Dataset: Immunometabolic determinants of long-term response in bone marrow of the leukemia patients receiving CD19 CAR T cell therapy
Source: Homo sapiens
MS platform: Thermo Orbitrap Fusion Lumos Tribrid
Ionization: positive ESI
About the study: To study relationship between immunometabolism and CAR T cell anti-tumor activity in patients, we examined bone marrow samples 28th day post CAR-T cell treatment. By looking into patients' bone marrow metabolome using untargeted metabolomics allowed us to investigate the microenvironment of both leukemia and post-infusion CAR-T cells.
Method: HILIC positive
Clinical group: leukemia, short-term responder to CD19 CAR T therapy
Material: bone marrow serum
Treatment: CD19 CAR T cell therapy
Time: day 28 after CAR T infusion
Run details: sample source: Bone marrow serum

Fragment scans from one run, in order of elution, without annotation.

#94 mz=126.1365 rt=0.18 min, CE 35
strong (>30%): 62.088 69.044 41.038 110.079 69.033 70.048 42.034 111.087 58.073 58.065 57.070 98.096 126.136
medium (5-30%): 43.018

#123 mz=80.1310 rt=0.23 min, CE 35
strong (>30%): 62.088 44.046
medium (5-30%): 60.074 42.042

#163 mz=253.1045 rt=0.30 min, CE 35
strong (>30%): 146.966 253.104 145.966 128.956 188.978 127.956 206.988 164.977 205.987
medium (5-30%): 86.945 187.977 163.977 85.945 238.081 230.004 211.995 104.956 45.033 187.994 205.978 129.964
weak (<5%): 103.956 89.893 103.993 114.850

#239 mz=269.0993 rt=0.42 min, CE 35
strong (>30%): 88.075 242.071 57.070 214.040 55.054 70.065 251.042 173.795 122.922 208.987 194.062 192.798 67.054 148.117
medium (5-30%): 132.033 50.026

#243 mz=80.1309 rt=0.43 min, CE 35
strong (>30%): 62.088
medium (5-30%): 44.046 60.074 53.038

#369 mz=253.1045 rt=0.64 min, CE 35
strong (>30%): 146.966 128.956 253.104 145.966 188.977 127.956 206.988 164.977 85.945 187.977
medium (5-30%): 86.945 205.987 163.977 238.081 230.005 129.964 211.994 168.982 210.992 230.141 169.982 118.075 208.159 98.076 104.956

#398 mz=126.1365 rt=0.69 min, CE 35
strong (>30%): 62.088 70.048 69.045 111.087 41.038 58.073 69.033 110.079 42.034
medium (5-30%): 61.092 99.097 96.063 58.065

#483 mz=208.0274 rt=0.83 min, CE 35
strong (>30%): 95.085 81.070 79.054 91.054 67.054 107.085 108.922 101.101 101.060 117.141 93.069 134.937 88.064 157.065 73.972 45.932

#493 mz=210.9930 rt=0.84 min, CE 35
strong (>30%): 67.054 81.070 55.054 95.085 43.018 69.070 76.884 141.925 180.005
medium (5-30%): 80.944 199.084

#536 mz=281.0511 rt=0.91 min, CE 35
strong (>30%): 95.085 81.070 88.075 109.101 93.069 57.070 74.886 69.070 246.176 199.202 141.079 129.110 238.741 216.254

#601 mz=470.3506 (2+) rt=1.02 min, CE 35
strong (>30%): 89.059 159.138 103.075 133.086
medium (5-30%): 147.101 101.059 145.122 101.096 205.143 191.128 115.111 87.044 173.154 131.106 203.164 87.080 389.342 217.180 161.117 117.091 177.112 453.344 189.149 83.085 249.170 219.159
weak (<5%): 178.284 115.075

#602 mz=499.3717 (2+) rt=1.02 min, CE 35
strong (>30%): 89.059 159.138 103.075 133.085 147.101
medium (5-30%): 101.059 145.122 115.111 173.153 191.127 101.096 205.143 499.376 87.044 178.289 87.080 117.091 203.164 161.117 217.179 131.106 177.112 483.352 706.494 83.085 249.169 189.148 115.075
